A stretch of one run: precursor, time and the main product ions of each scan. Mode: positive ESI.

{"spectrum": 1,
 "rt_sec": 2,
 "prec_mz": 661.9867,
 "productMz": [147.0688,182.9688,308.8709,381.2100,401.8831,461.4523,546.4835,659.9813,661.9850],
 "h": [0.095,0.058,0.111,0.089,0.125,0.125,0.129,1.000,0.171]}

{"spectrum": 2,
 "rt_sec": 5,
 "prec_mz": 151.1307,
 "productMz": [132.0031,134.0955,135.1035,136.1089,151.1301],
 "h": [0.044,0.287,1.000,0.087,0.124]}

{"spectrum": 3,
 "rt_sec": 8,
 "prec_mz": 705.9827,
 "productMz": [215.9320,360.0733,365.1326,366.9755,369.9285,413.2690,414.2203,421.8293,475.9890,486.9190,493.9797,494.8250,518.0275,520.4174,538.0159,544.7674,571.6329,582.0250,602.0264,603.0388,604.0117,606.5234,643.8203,644.0097,645.0151,645.9980,703.9680,705.9746],
 "h": [0.090,0.127,0.102,0.149,0.088,0.086,0.125,0.090,0.090,0.122,0.096,0.124,0.118,0.155,0.090,0.086,0.130,0.114,0.297,0.092,0.104,0.088,0.102,1.000,0.275,0.122,0.082,0.267]}

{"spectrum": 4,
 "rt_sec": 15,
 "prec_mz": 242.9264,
 "productMz": [104.9939,106.9528,120.9665,132.9692,158.9621,174.9369,175.0396,177.0200,177.0608,182.0009,196.8787,197.1010,198.8736,203.0527,206.0291,241.2183],
 "h": [0.113,0.111,0.128,0.115,0.164,0.117,0.134,0.079,0.136,0.096,0.062,0.149,0.094,1.000,0.049,0.074]}

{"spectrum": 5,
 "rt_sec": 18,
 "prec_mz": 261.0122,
 "productMz": [98.9850,116.0631,118.0846,125.0694,130.0479,133.0702,142.0891,142.9468,145.0558,151.0463,161.0290,163.0580,164.9306,166.0631,171.0264,173.0559,183.0791,197.0853,201.0434,203.0522,221.1840,229.0331,241.1349,242.1249,243.0982,245.0776,245.1630,259.1127],
 "h": [0.402,0.253,0.452,0.224,0.257,0.220,0.253,0.436,0.237,0.245,0.307,0.241,0.988,0.224,0.262,0.270,0.257,0.224,0.224,1.000,0.228,0.967,0.237,0.220,0.262,0.295,0.266,0.290]}

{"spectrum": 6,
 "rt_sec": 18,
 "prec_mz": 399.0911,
 "productMz": [116.0782,140.0774,144.9837,174.0434,180.9033,195.9933,201.0321,203.0547,216.8813,217.0309,218.0371,219.0268,220.0223,221.0446,222.0669,262.8996,264.0515,269.1957,280.0912,299.1103,300.8667,301.0650,302.1101,304.0629,304.1185,309.6689,365.9168,397.0145],
 "h": [0.089,0.086,0.107,0.086,0.426,0.087,0.090,0.197,0.137,0.165,0.103,1.000,0.086,0.082,0.083,0.090,0.087,0.092,0.162,0.093,0.129,0.090,0.093,0.092,0.096,0.092,0.082,0.104]}

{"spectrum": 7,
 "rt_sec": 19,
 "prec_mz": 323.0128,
 "productMz": [124.9370,127.0361,142.0431,142.9471,145.0490,203.0508,204.0553,321.0139,323.0150],
 "h": [0.155,0.055,0.062,1.000,0.041,0.196,0.055,0.052,0.043]}

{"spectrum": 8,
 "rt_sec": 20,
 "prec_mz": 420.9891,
 "productMz": [124.9379,136.9307,142.9471,146.0590,169.0642,180.9791,193.9976,194.0281,196.9554,202.9632,203.0526,206.0660,208.0563,208.9903,219.9866,220.9802,240.0634,246.9906,263.0592,282.0907,285.2247,287.2281,304.1597,304.9967,323.0105,328.0647,332.9671,334.9749],
 "h": [0.226,0.087,1.000,0.076,0.071,0.074,0.075,0.074,0.069,0.074,0.230,0.081,0.075,0.087,0.077,0.090,0.076,0.081,0.115,0.087,0.076,0.075,0.069,0.073,0.219,0.069,0.150,0.074]}

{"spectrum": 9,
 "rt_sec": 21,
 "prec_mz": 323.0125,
 "productMz": [104.1044,112.0517,115.9579,124.9362,128.0356,133.9668,142.9471,145.0472,145.0960,159.0773,166.9797,174.9662,177.9897,189.0865,190.0922,190.9713,198.9658,200.0002,203.0223,203.0499,204.0538,204.0851,206.0801,231.0466,233.9843,262.0562,320.2248,321.0729],
 "h": [0.097,0.199,0.072,0.118,0.074,0.107,1.000,0.171,0.069,0.080,0.070,0.069,0.070,0.082,0.081,0.074,0.073,0.071,0.071,0.152,0.134,0.112,0.069,0.069,0.108,0.082,0.073,0.074]}

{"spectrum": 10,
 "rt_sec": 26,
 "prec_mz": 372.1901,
 "productMz": [95.0486,110.0681,132.1008,133.0517,133.1052,137.0620,147.0771,155.0782,158.0948,159.9696,165.0556,182.0811,185.9008,235.1212,240.0570,241.1652,244.1280,245.1266,247.9342,255.1401,276.1256,283.0965,301.0338,307.0924,338.1180,344.3162,356.1748,372.1925],
 "h": [0.072,0.076,1.000,0.076,0.145,0.081,0.115,0.090,0.068,0.079,0.103,0.170,0.092,0.067,0.077,0.068,0.210,0.109,0.067,0.072,0.071,0.074,0.072,0.071,0.072,0.082,0.071,0.192]}

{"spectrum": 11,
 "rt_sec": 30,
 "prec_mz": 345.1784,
 "productMz": [110.0661,130.0444,132.1000,136.0620,144.0622,154.9427,161.1372,163.0732,187.1075,188.1210,195.0757,211.0379,212.0995,212.1314,213.1013,214.1064,217.1209,226.1302,230.0767,244.1285,246.9826,256.1350,267.0215,313.0817,319.1505,326.1268,343.1837,345.1766],
 "h": [0.144,0.157,0.188,0.688,0.148,0.138,0.177,0.192,0.592,0.142,1.000,0.140,0.533,0.153,0.207,0.138,0.312,0.181,0.144,0.543,0.138,0.188,0.151,0.140,0.164,0.183,0.234,0.216]}

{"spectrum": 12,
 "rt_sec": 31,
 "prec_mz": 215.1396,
 "productMz": [95.0816,101.0047,116.0736,125.9922,126.0526,127.0860,132.1037,136.9269,139.1083,155.0801,166.0987,168.0712,171.0338,175.1163,176.1284,191.0235,193.0036,193.0396,196.0096,196.0737,197.0904,200.1072,202.8700,212.1061,213.0690,213.0961,213.1095,215.1367],
 "h": [0.109,0.122,0.128,0.133,0.139,0.122,0.130,0.124,0.103,0.259,0.109,0.097,0.105,0.116,0.154,0.141,0.101,0.101,0.126,0.139,0.145,0.118,0.103,0.149,0.097,0.158,0.107,1.000]}

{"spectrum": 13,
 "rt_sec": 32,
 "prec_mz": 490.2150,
 "productMz": [147.0709,155.0790,165.0999,166.0782,169.0667,171.0746,179.0617,196.9804,203.1012,204.1088,217.0064,217.0789,217.1120,228.0977,243.9984,274.1352,286.0822,288.1237,343.1577,378.0953,385.1770,411.1432,434.0106,442.3759,450.2888,459.1968,472.1930,490.2099],
 "h": [0.183,0.183,0.199,0.175,0.177,0.242,0.199,0.172,1.000,0.247,0.183,0.169,0.207,0.167,0.183,0.277,0.202,0.234,0.207,0.175,0.172,0.177,0.169,0.175,0.215,0.226,0.207,0.508]}

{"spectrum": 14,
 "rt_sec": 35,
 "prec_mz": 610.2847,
 "productMz": [143.0846,171.0743,183.0788,189.0884,211.1103,245.0902,250.1077,286.0420,286.0891,287.1404,313.1558,325.1463,341.0744,343.0067,356.1977,380.8131,388.0241,405.0928,409.0919,457.2118,466.1018,503.5666,515.1910,535.5718,539.2026,607.2684,608.2889,610.2836],
 "h": [0.146,0.148,0.123,0.310,0.116,0.141,0.130,0.125,0.128,0.159,0.139,0.198,0.153,0.141,0.148,0.150,0.148,0.146,0.128,0.139,0.146,0.146,0.123,0.132,0.123,0.130,0.132,1.000]}

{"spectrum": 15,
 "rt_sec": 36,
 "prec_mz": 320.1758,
 "productMz": [114.0945,137.0714,140.0804,141.0755,141.0990,147.1144,155.0818,156.0745,169.0952,202.0404,210.1225,213.1422,214.1225,215.0146,216.0347,226.1004,240.0818,245.0972,246.9849,249.1441,255.1361,256.1498,269.1398,278.1585,291.0962,300.0709,312.1715,320.1737],
 "h": [0.140,0.109,0.103,0.113,0.111,0.111,0.185,0.104,0.104,0.103,0.103,0.109,0.101,0.104,0.103,0.108,0.116,0.118,0.106,1.000,0.101,0.104,0.101,0.210,0.108,0.101,0.166,0.571]}

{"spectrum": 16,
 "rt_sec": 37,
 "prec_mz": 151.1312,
 "productMz": [120.0806,134.0960,135.1041,136.1057,151.1280],
 "h": [0.149,0.242,1.000,0.093,0.106]}

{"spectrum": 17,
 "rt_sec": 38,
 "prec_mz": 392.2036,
 "productMz": [112.0839,117.0643,136.9316,141.1004,145.0639,149.0224,155.0831,170.1034,175.0815,197.0883,238.0816,241.0758,248.0684,284.1268,301.1833,320.1750,320.6754,321.1843,330.2021,334.1813,334.6806,342.1890,352.1265,362.6897,363.1841,364.1026,374.9829,383.1991],
 "h": [0.166,0.235,0.164,0.166,0.336,0.244,0.247,0.166,0.164,0.240,0.150,0.147,0.154,0.171,0.219,0.788,0.306,0.514,0.145,1.000,0.297,0.200,0.145,0.313,0.154,0.152,0.161,0.373]}

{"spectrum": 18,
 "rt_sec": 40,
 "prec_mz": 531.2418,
 "productMz": [141.0653,142.0443,155.0824,159.0739,166.0827,187.0732,187.1076,196.1016,210.0575,222.0447,256.1248,291.0860,315.1629,327.1697,337.0907,345.1715,346.1737,358.0970,369.1065,389.0989,390.0495,392.1276,404.1117,407.6842,410.6754,459.0136,513.2593,531.2370],
 "h": [0.213,0.127,0.441,0.242,0.219,0.207,1.000,0.131,0.127,0.188,0.135,0.139,0.129,0.148,0.146,0.395,0.201,0.150,0.252,0.129,0.133,0.133,0.131,0.148,0.131,0.135,0.143,0.805]}

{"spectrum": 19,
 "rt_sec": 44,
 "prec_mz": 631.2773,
 "productMz": [102.0576,131.0551,166.0518,171.0740,175.1263,181.0928,185.0960,199.1081,222.1241,240.1292,260.1269,263.1039,325.1227,328.0756,356.9607,369.1760,392.1396,420.1143,420.1918,442.1784,469.2309,489.0292,492.0706,496.1583,501.2310,514.5544,629.2878,631.2745],
 "h": [0.171,0.179,0.260,0.291,0.192,0.317,0.192,0.273,0.192,0.213,0.278,1.000,0.203,0.197,0.192,0.255,0.213,0.166,0.286,0.184,0.171,0.213,0.195,0.182,0.327,0.179,0.493,0.605]}

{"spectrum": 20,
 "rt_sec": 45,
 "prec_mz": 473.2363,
 "productMz": [136.0597,147.0734,167.0466,170.0827,171.0747,175.1096,179.0965,186.0856,189.0858,197.0895,240.0387,244.1354,246.0797,251.0434,263.0429,288.1519,299.1374,317.9071,356.0475,378.0388,380.0795,386.7041,403.1921,406.1548,407.0898,454.7003,455.2480,473.2400],
 "h": [0.104,0.100,0.114,0.104,0.265,0.147,0.101,0.167,0.153,0.164,0.115,0.117,0.101,0.097,0.120,1.000,0.104,0.097,0.114,0.106,0.129,0.098,0.097,0.103,0.104,0.109,0.109,0.156]}

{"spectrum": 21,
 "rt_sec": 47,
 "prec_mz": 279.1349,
 "productMz": [97.0656,100.0191,101.0749,103.0543,110.0808,120.0802,128.9561,132.0635,133.0126,133.0677,134.0707,146.1167,149.0201,156.0671,173.0021,187.9662,199.9666,202.9526,204.9789,211.0062,212.9389,229.1028,236.0472,240.0017,255.0863,258.9982,261.0842,277.1421],
 "h": [0.090,0.093,0.098,0.378,0.101,1.000,0.114,0.377,0.101,0.172,0.097,0.095,0.095,0.105,0.134,0.108,0.092,0.093,0.092,0.092,0.159,0.118,0.095,0.124,0.135,0.100,0.201,0.119]}

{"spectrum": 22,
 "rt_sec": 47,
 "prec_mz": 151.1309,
 "productMz": [94.0637,104.0090,107.0471,117.0686,118.9189,120.0822,121.0935,124.0142,132.0013,132.1098,133.0092,134.0953,135.1033,136.1070,137.1133,138.0237,140.9926,151.1295],
 "h": [0.052,0.044,0.057,0.051,0.052,0.179,0.073,0.049,0.045,0.052,0.046,0.453,1.000,0.244,0.049,0.065,0.047,0.216]}

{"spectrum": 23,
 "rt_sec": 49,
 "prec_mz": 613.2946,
 "productMz": [127.0837,167.0827,181.0916,185.0906,207.0843,214.1343,222.0993,226.1199,240.1304,244.1294,245.1098,247.1142,301.1539,302.1603,306.1275,307.1381,326.1175,364.0761,387.1701,404.7122,446.9086,449.2298,485.2318,552.4541,562.9301,595.2930,610.2640,613.2930],
 "h": [0.120,0.295,0.112,0.120,0.120,0.146,0.120,0.132,0.116,0.167,0.116,0.134,0.250,0.112,0.112,0.124,0.132,0.124,0.120,0.130,0.175,0.116,0.278,0.128,0.116,0.191,0.126,1.000]}

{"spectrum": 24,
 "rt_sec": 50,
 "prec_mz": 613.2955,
 "productMz": [128.0672,155.0806,181.0943,185.0888,206.0889,211.1075,224.1016,237.9896,244.1268,268.1222,295.1370,296.1092,301.1481,313.0609,357.9767,361.1126,371.1697,372.1289,411.0306,411.2162,413.2649,427.0858,433.0372,466.3598,485.2324,540.2570,595.2864,613.2918],
 "h": [0.076,0.095,0.085,0.093,0.089,0.080,0.159,0.080,0.131,0.084,0.091,0.080,0.108,0.078,0.084,0.076,0.076,0.095,0.088,0.099,0.076,0.081,0.080,0.084,0.162,0.085,0.076,1.000]}

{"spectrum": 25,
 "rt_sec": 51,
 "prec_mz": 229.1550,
 "productMz": [97.9894,114.0946,116.9567,118.9170,119.9613,125.0700,142.0201,144.0695,145.9268,164.0762,169.9711,170.0775,172.9629,174.0876,181.0930,182.1269,183.1499,186.9585,191.1172,194.0781,198.0827,203.1226,209.0926,213.0174,217.0535,219.0784,222.1319,229.1546],
 "h": [0.084,0.071,0.070,0.073,0.069,0.127,0.061,0.087,0.081,0.068,0.082,0.062,0.068,0.065,0.103,0.079,0.133,0.062,0.070,0.068,0.068,0.065,0.092,0.066,0.069,0.066,0.064,1.000]}

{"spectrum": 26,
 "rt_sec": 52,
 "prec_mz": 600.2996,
 "productMz": [129.1005,130.1022,136.0388,148.0598,226.9571,228.0512,229.1210,230.0226,240.1330,242.1825,256.1619,321.1837,323.1699,355.1609,370.2118,386.9195,404.1599,408.2214,409.2169,469.1016,483.0708,487.1606,489.5002,505.9321,517.3708,531.3018,583.2578,600.2951],
 "h": [0.130,0.136,0.154,0.179,0.157,0.183,0.168,0.145,0.157,0.168,0.145,0.213,0.132,0.204,0.134,0.136,0.181,0.159,0.141,0.145,0.134,0.152,0.139,0.177,0.143,0.132,0.163,1.000]}

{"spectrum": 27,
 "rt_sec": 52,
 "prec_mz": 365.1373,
 "productMz": [117.0665,118.8540,120.0809,133.0609,171.0887,174.0324,187.1165,212.0889,216.0197,219.0637,233.0661,260.0274,262.0950,264.9963,274.9400,283.1011,287.0089,291.9254,297.0654,300.8679,309.2134,316.0435,318.6564,319.1042,321.0554,321.6690,339.8957,365.1326],
 "h": [0.144,0.120,0.120,0.148,0.138,0.200,0.133,0.138,0.127,0.176,0.138,0.140,0.120,0.155,0.153,0.123,0.140,0.131,0.129,0.129,0.131,0.142,0.133,0.133,0.140,0.127,0.166,1.000]}

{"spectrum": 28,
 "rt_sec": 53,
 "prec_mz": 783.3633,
 "productMz": [146.0903,153.1027,155.0777,158.0875,173.0937,197.0839,199.0249,268.1286,354.1573,372.2017,400.0533,411.1676,500.2583,526.2858,540.2498,544.8647,558.1708,583.3135,593.2764,602.0858,611.3041,611.5526,622.0221,625.5153,637.4479,665.0499,726.3201,783.3563],
 "h": [0.118,0.128,0.226,0.128,0.194,0.122,0.136,0.126,0.122,0.116,0.144,0.126,0.114,0.120,0.150,0.116,0.114,0.126,0.124,0.142,0.186,0.132,0.229,0.180,0.114,0.144,0.116,1.000]}

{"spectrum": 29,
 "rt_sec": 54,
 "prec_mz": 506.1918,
 "productMz": [113.0722,127.0938,143.0809,148.0574,161.0739,171.0728,172.0793,177.0939,195.0830,205.0818,215.1372,217.8488,252.0092,305.9881,310.9129,318.1270,319.1363,320.1334,362.6913,387.1269,396.3876,411.6561,423.0891,423.9819,467.2325,503.7319,504.2368,506.1861],
 "h": [0.220,0.128,0.218,0.132,0.126,0.220,0.119,0.128,0.138,0.193,0.140,0.126,0.120,0.115,0.140,1.000,0.235,0.151,0.120,0.115,0.124,0.128,0.119,0.153,0.153,0.120,0.138,0.233]}

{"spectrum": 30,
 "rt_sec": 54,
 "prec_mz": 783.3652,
 "productMz": [155.0781,181.0927,232.9475,250.1077,258.1213,322.7119,326.1461,346.1653,362.1229,381.1821,429.2046,438.1917,457.0075,457.2054,483.2256,523.2448,560.2179,570.1537,583.2681,611.2711,612.2919,612.4682,620.6120,622.0556,643.9967,674.4958,726.2126,783.3591],
 "h": [0.149,0.136,0.129,0.149,0.177,0.138,0.131,0.129,0.138,0.158,0.131,0.179,0.149,0.143,0.143,0.134,0.140,0.127,0.163,0.192,0.149,0.138,0.131,0.181,0.161,0.134,0.129,1.000]}

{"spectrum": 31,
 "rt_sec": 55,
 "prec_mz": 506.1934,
 "productMz": [96.0428,143.0816,146.0590,148.0589,156.0745,171.0748,185.1094,187.0786,189.0833,201.0825,205.0827,215.1167,242.1152,268.0308,318.1285,319.1274,320.1341,327.2288,353.2440,361.8578,362.1986,362.6895,395.6706,433.9071,475.2378,477.4574,478.5191,506.1898],
 "h": [0.137,0.230,0.144,0.135,0.126,0.310,0.130,0.155,0.146,0.142,0.153,0.159,0.166,0.128,1.000,0.208,0.144,0.144,0.186,0.133,0.177,0.144,0.164,0.142,0.173,0.155,0.135,0.217]}

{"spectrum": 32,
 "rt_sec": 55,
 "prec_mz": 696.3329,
 "productMz": [127.0846,155.0775,226.1173,239.1053,274.9729,295.1440,300.1536,372.1901,394.1954,404.0237,422.1946,435.1184,436.1818,443.1214,495.0327,522.2483,530.0178,533.7034,542.2447,542.8735,555.5970,570.1727,577.1033,593.9678,639.3069,661.9739,692.3043,696.3265],
 "h": [0.380,0.264,0.336,0.171,0.177,0.165,0.168,0.304,0.194,0.162,0.191,0.188,0.235,0.162,0.214,0.165,0.162,0.177,0.171,0.177,0.183,0.177,0.174,0.214,0.194,0.174,0.165,1.000]}

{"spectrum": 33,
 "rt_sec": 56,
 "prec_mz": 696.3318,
 "productMz": [127.0861,155.0808,167.0775,169.0641,169.1004,187.1062,226.1213,226.1572,242.1183,250.1202,262.0401,268.1286,283.1345,289.1639,294.1182,331.9330,355.1601,359.1711,372.1837,373.1765,387.6830,408.1948,446.5172,539.2211,571.0998,575.6890,622.0322,696.3312],
 "h": [0.333,0.126,0.135,0.126,0.169,0.133,0.158,0.124,0.124,0.203,0.146,0.135,0.128,0.146,0.160,0.164,0.149,0.131,0.259,0.131,0.135,0.135,0.131,0.140,0.126,0.133,0.131,1.000]}

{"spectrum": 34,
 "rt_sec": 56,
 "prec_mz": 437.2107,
 "productMz": [110.0726,111.0622,136.0739,138.9817,156.0775,158.0799,185.9878,203.1035,204.1029,207.1135,209.0219,210.0014,211.1074,216.0811,223.0424,231.0590,250.1140,285.0633,315.1841,351.1039,367.9981,369.1517,392.0409,395.0969,413.9487,419.1827,425.0562,437.2121],
 "h": [0.198,0.112,0.284,0.142,0.173,0.112,0.112,1.000,0.106,0.106,0.122,0.108,0.155,0.122,0.122,0.104,0.103,0.103,0.131,0.103,0.119,0.117,0.131,0.115,0.112,0.106,0.122,0.897]}

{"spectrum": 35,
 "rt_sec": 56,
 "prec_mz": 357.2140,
 "productMz": [105.0284,127.0850,129.1007,131.0027,143.1212,171.1381,173.9221,189.0865,190.0978,197.0643,209.0910,217.0388,222.1348,230.9561,239.0776,240.1342,241.1449,244.1294,245.1315,268.1514,269.0700,318.0490,325.1297,325.9269,329.2083,330.0912,346.1172,357.2150],
 "h": [0.208,0.192,0.397,0.238,0.241,0.234,0.238,0.577,0.222,0.215,0.208,0.248,0.208,0.192,0.234,0.423,0.218,0.189,0.202,0.195,0.254,0.215,0.208,0.248,0.234,0.189,0.225,1.000]}

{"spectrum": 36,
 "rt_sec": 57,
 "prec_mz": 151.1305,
 "productMz": [94.0656,96.0623,104.0496,106.0035,106.0671,108.0149,110.9721,118.9169,119.0689,120.0777,121.0862,128.0221,128.9854,134.0957,135.1030,136.1046,136.9270,148.1179,149.0373,151.1310],
 "h": [0.041,0.071,0.064,0.041,0.051,0.066,0.056,0.046,0.054,0.094,0.041,0.105,0.054,0.568,1.000,0.182,0.041,0.059,0.048,0.291]}

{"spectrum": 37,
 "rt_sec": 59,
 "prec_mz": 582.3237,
 "productMz": [51.0052,116.0694,129.1008,135.0240,139.0849,143.0875,157.0981,179.1178,187.1169,212.1004,222.1111,228.1098,259.1711,270.1398,300.1570,357.1786,367.1355,368.1849,414.1552,419.0582,425.6801,426.8306,474.2015,474.6697,522.0710,545.0691,547.1899,582.3207],
 "h": [0.133,0.149,0.296,0.128,0.128,0.133,0.142,0.137,0.149,0.161,0.159,0.133,0.135,0.163,0.192,0.147,0.128,0.133,0.142,0.142,0.128,0.128,0.142,0.159,0.171,0.128,0.152,1.000]}

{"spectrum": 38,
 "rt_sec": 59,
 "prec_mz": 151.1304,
 "productMz": [100.9867,119.0190,120.0793,122.0958,128.0138,132.0024,133.0861,134.0955,135.1030,135.1350,136.1054,151.1292],
 "h": [0.042,0.051,0.090,0.052,0.056,0.045,0.050,0.187,1.000,0.043,0.196,0.104]}

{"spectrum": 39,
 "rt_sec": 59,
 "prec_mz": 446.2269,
 "productMz": [127.0938,143.0751,149.0227,171.0750,171.1103,181.0915,186.0855,214.1283,226.1183,232.8959,234.1032,256.0280,257.9998,259.0963,276.1206,300.1501,319.0187,338.9972,351.8950,354.6818,357.0245,366.1751,366.7428,396.2053,399.1501,414.1917,444.2224,444.2506],
 "h": [0.110,0.176,0.104,0.108,0.097,0.108,0.108,0.114,0.099,0.101,0.099,0.112,0.104,0.103,1.000,0.174,0.101,0.119,0.126,0.126,0.099,0.108,0.126,0.104,0.112,0.112,0.125,0.119]}

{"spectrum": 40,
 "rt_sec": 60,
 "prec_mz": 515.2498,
 "productMz": [99.1175,146.0782,152.0652,173.0910,183.0842,186.1249,205.0830,238.0969,240.1003,260.1283,277.0956,286.1372,301.1551,302.1321,303.1333,341.9423,357.1786,368.1810,394.6855,422.1274,432.2545,463.1631,464.1059,479.8521,512.2543,513.2549,513.7103,515.2455],
 "h": [0.128,0.130,0.118,0.158,0.124,0.217,0.122,0.149,0.130,0.181,0.158,0.124,0.133,1.000,0.158,0.137,0.128,0.120,0.124,0.128,0.120,0.122,0.141,0.139,0.128,0.229,0.149,0.147]}

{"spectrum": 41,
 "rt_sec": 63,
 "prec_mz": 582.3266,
 "productMz": [109.0745,129.0645,129.1028,130.1063,157.0960,167.0811,169.1302,195.1162,204.0908,215.1383,216.1401,223.0698,226.1284,240.0904,240.1345,301.1853,325.2324,350.9099,351.1583,357.1812,368.1952,447.2386,454.2292,455.9911,465.2454,495.1212,567.3117,582.3239],
 "h": [0.029,0.039,0.340,0.029,0.026,0.033,0.041,0.026,0.036,0.105,0.038,0.028,0.030,0.032,0.084,0.051,0.027,0.027,0.032,0.045,0.038,0.028,0.030,0.027,0.041,0.029,0.027,1.000]}

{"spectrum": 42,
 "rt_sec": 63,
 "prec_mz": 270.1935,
 "productMz": [109.1015,110.0577,113.1081,128.9505,130.0613,140.0347,141.1004,143.1250,146.0253,151.0607,154.9434,157.0606,157.1055,161.0211,166.1185,168.9787,183.0491,183.1533,184.0711,184.1568,195.0773,211.1408,229.9560,244.9102,251.2357,254.0923,263.1010,270.1912],
 "h": [0.105,0.114,0.121,0.125,0.103,0.103,0.174,0.105,0.117,0.146,0.096,0.128,0.121,0.114,0.226,0.101,0.117,0.180,0.101,0.149,0.126,0.228,0.114,0.105,0.107,0.100,0.121,1.000]}

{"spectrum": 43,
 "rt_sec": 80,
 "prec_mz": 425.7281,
 "productMz": [130.0489,141.0989,147.0764,148.0815,157.1355,181.0647,215.1109,216.9654,227.1039,239.0006,244.1266,258.9727,275.1346,280.8485,295.1440,295.1885,302.0460,329.0855,329.2082,343.6741,352.1526,365.1399,373.1775,399.0427,412.4154,414.2078,416.1503,424.2113],
 "h": [0.190,0.130,0.447,0.113,0.296,0.130,0.137,0.153,0.356,0.116,1.000,0.130,0.134,0.141,0.116,0.213,0.137,0.157,0.130,0.157,0.125,0.144,0.127,0.178,0.116,0.116,0.118,0.120]}

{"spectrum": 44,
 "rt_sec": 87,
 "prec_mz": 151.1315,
 "productMz": [90.8981,95.0545,103.0511,104.0041,107.0728,109.0994,110.9727,111.9659,112.9557,112.9917,116.9695,117.0556,118.9212,119.0167,120.0803,121.0773,122.0824,122.1220,123.0894,132.0037,134.0954,134.1223,135.1039,136.1037,136.1501,149.1101,151.1312],
 "h": [0.054,0.054,0.058,0.069,0.058,0.088,0.051,0.051,0.056,0.044,0.049,0.062,0.061,0.057,0.097,0.069,0.080,0.082,0.049,0.159,0.275,0.055,1.000,0.185,0.050,0.070,0.269]}

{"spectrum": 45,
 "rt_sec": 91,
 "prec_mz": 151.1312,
 "productMz": [98.9768,104.0049,106.0076,110.0097,110.9762,120.0784,121.0905,122.0846,128.0198,128.9854,132.0047,132.0823,133.0034,134.0951,134.9476,135.1033,136.0550,136.1072,137.1110,151.1293],
 "h": [0.094,0.081,0.059,0.086,0.049,0.067,0.063,0.053,0.048,0.072,0.143,0.058,0.062,0.324,0.058,1.000,0.049,0.232,0.058,0.225]}

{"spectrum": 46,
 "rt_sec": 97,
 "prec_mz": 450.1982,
 "productMz": [121.0817,133.0607,159.0748,175.2104,209.0534,209.0793,215.0290,226.0762,244.1321,246.1087,247.1206,251.0463,266.9240,279.1200,282.0804,306.9634,330.1693,338.3487,346.1540,359.2527,363.1194,367.0323,391.0994,412.0637,427.2127,431.4354,439.2085,447.1563],
 "h": [0.130,0.109,0.134,0.116,0.143,0.112,0.112,0.154,0.134,1.000,0.112,0.123,0.112,0.121,0.141,0.132,0.145,0.109,0.127,0.196,0.114,0.141,0.121,0.134,0.107,0.130,0.123,0.127]}

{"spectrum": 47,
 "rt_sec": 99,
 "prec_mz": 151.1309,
 "productMz": [88.0144,91.0518,92.0554,94.0636,97.0812,105.0569,105.9994,107.0737,108.0707,110.0091,119.0732,120.0285,120.0777,122.0824,126.9703,128.0223,130.9662,132.0034,132.9758,134.0952,134.9383,135.1031,136.1057,136.9292,151.1307],
 "h": [0.093,0.091,0.127,0.093,0.071,0.104,0.066,0.104,0.071,0.080,0.089,0.102,0.179,0.116,0.120,0.116,0.086,0.318,0.118,0.604,0.080,1.000,0.436,0.077,0.286]}

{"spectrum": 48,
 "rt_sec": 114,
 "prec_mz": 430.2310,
 "productMz": [125.0691,129.0645,129.1075,143.0818,143.1167,147.0782,162.9563,170.0541,171.0715,187.0695,194.9133,243.1601,258.1148,260.1210,261.1218,267.0867,295.1908,307.1065,323.2412,337.1236,351.1262,352.1600,370.3683,384.1057,391.1783,397.0692,403.2479,420.8526],
 "h": [0.099,0.111,0.097,0.255,0.117,0.106,0.124,0.113,0.170,0.106,0.104,0.102,0.097,1.000,0.199,0.102,0.175,0.124,0.109,0.115,0.130,0.100,0.126,0.115,0.100,0.139,0.111,0.120]}

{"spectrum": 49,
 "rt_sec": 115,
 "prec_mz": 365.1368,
 "productMz": [112.0797,115.9472,131.0026,143.0826,156.0670,162.0328,168.9399,174.9892,183.9792,230.0350,247.0358,267.2655,276.1026,277.0094,285.8231,291.1028,293.9106,299.0477,300.0656,303.1433,306.1272,307.9161,318.1092,341.8612,343.2720,345.0743,363.1612,365.1353],
 "h": [0.208,0.129,0.254,0.149,0.159,0.144,0.146,0.144,0.162,0.193,0.157,0.136,0.159,0.131,0.180,0.146,0.134,0.162,0.159,0.172,0.146,0.180,0.154,0.141,0.146,0.254,0.136,1.000]}

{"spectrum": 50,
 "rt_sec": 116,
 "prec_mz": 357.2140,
 "productMz": [127.0897,129.0984,155.0790,163.0746,167.0800,175.9568,182.0891,183.0545,188.1028,211.0871,229.1526,230.1522,241.0757,242.0903,249.0795,258.1052,265.1452,278.9705,286.1559,298.9789,305.9253,311.0286,311.2036,312.2055,315.9866,329.9633,341.8980,357.2111],
 "h": [0.139,0.131,0.117,0.115,0.117,0.111,0.137,0.109,0.119,0.141,1.000,0.363,0.129,0.131,0.107,0.115,0.131,0.109,0.113,0.117,0.107,0.125,0.213,0.127,0.160,0.117,0.113,0.309]}

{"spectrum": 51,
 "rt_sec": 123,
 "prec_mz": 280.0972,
 "productMz": [114.0647,127.0848,128.0558,129.0668,131.0049,136.0718,142.9703,152.1045,154.0720,155.0791,160.0301,167.0388,175.0070,184.0144,193.0147,195.9650,198.1245,200.0762,210.0070,217.8604,219.1106,227.0079,233.1176,241.0139,247.0890,261.1201,274.0693,280.0960],
 "h": [0.145,0.167,0.131,0.122,0.136,0.231,0.149,0.149,0.140,0.143,0.154,0.129,0.158,0.136,0.177,0.138,0.138,0.143,0.136,0.129,0.129,0.170,0.134,0.131,0.156,0.217,0.127,1.000]}

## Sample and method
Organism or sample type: Streptococcus vestibularis
MS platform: maXis
Sample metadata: material: biofilm extract
Data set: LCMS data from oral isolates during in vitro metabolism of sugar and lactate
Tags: oral bacteria
